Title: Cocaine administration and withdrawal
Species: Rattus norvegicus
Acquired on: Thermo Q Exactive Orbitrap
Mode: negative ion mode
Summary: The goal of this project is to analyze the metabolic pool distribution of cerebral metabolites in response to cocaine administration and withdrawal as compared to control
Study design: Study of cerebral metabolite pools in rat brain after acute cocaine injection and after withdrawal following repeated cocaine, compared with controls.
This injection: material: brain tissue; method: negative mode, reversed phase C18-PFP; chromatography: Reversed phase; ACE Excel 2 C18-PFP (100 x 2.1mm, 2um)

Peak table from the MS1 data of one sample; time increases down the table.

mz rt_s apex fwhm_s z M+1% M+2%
235.1 131 8.4e3 2 - - -
315.2 131 8.3e3 3 - - -
231.2 131 7.9e3 2 - - -
558.3 131 7.4e3 3 - - -
422.3 131 7.4e3 3 - - -
472.3 131 7.3e3 3 - - -
660.2 131 6.4e3 6 - - -
520.2 131 6.3e3 7 - - -
531.2 131 6.2e3 2 - - -
782.0 131 6.1e3 3 - - -
591.2 131 6.1e3 4 - - -
340.1 131 3.3e4 2 1 13 -
568.3 131 3.2e4 2 - - -
706.0 131 2.8e4 2 - - -
640.4 131 2.0e4 2 1 43 -
642.2 131 1.5e4 3 - - -
637.3 131 1.4e4 2 - - -
349.3 131 1.4e4 2 - - -
838.6 131 1.1e4 2 - - -
433.2 131 9.8e3 2 - - -
271.3 131 9.1e3 2 - - -
466.4 131 8.7e3 4 - - -
869.3 131 8.5e3 2 - - -
663.2 131 7.1e3 2 - - -
529.3 131 6.7e3 3 - - -
325.3 131 6.7e3 5 - - -
987.6 131 6.5e3 3 - - -
388.2 131 6.3e3 2 - - -
485.2 131 6.2e3 3 - - -
578.2 131 5.9e3 4 - - -
320.1 131 5.7e3 5 - - -
551.2 132 3.3e4 2 1 51 16
350.3 132 2.4e4 2 - - -
301.1 132 2.3e4 2 1 33 15
844.2 132 2.2e4 2 1 59 -
249.0 132 1.6e4 2 - - -
861.4 132 1.3e4 3 - - -
673.2 132 1.1e4 3 - - -
905.1 132 9.8e3 4 - - -
953.0 132 9.0e3 4 - - -
988.5 132 8.5e3 4 - - -
674.2 132 8.2e3 2 - - -
473.1 132 8.2e3 5 1 48 -
632.0 132 8.0e3 3 - - -
654.3 132 7.9e3 3 - - -
475.1 132 7.5e3 4 - - -
875.2 132 6.9e3 4 - - -
783.2 132 6.9e3 4 - - -
959.6 132 6.8e3 5 - - -
360.3 132 6.8e3 2 - - -
948.1 132 6.8e3 4 - - -
885.5 132 6.4e3 2 - - -
672.1 132 6.2e3 3 - - -
239.1 132 6.1e3 3 - - -
834.3 132 6.0e3 3 1 72 -
781.5 132 5.7e3 5 - - -
178.1 132 2.5e4 3 - - -
611.0 132 1.4e4 3 1 37 -
926.3 132 1.2e4 2 1 86 -
724.1 132 1.2e4 2 1 42 -
339.2 132 1.2e4 3 - - -
444.3 132 1.2e4 3 - - -
505.2 132 1.1e4 3 1 51 -
370.3 132 9.9e3 2 - - -
324.2 132 9.8e3 3 - - -
281.2 132 9.1e3 3 - - -
864.3 132 8.6e3 3 1 78 -
463.3 132 8.4e3 5 - - -
694.3 132 7.9e3 4 - - -
601.2 132 7.9e3 2 1 29 -
653.2 132 7.8e3 3 - - -
983.1 132 7.4e3 2 - - -
668.2 132 7.1e3 3 - - -
336.1 132 7.0e3 2 - - -
179.1 132 6.8e3 2 - - -
174.1 132 6.5e3 2 - - -
610.2 132 5.9e3 4 - - -
386.1 132 5.6e3 3 - - -
218.0 132 5.6e3 3 - - -
445.1 133 3.4e4 2 1 20 -
258.0 133 2.6e4 2 1 18 -
458.1 133 2.4e4 2 1 34 -
330.1 133 2.4e4 2 1 20 -
172.1 133 1.5e4 2 - - -
655.1 133 1.1e4 3 1 58 -
265.2 133 1.0e4 3 - - -
861.1 133 1.0e4 3 - - -
527.1 133 8.9e3 2 1 45 -
733.0 133 8.0e3 6 - - -
504.4 133 6.5e3 4 - - -
877.0 133 6.4e3 4 - - -
323.2 133 5.7e3 2 - - -
883.8 133 5.7e3 1 - - -
260.1 133 3.2e4 2 1 27 -
420.2 133 2.6e4 3 1 19 -
276.1 133 1.3e4 3 - - -
328.3 133 8.1e3 4 - - -
732.0 133 6.8e3 5 - - -
897.1 133 5.9e3 5 - - -
957.4 133 5.6e3 3 - - -
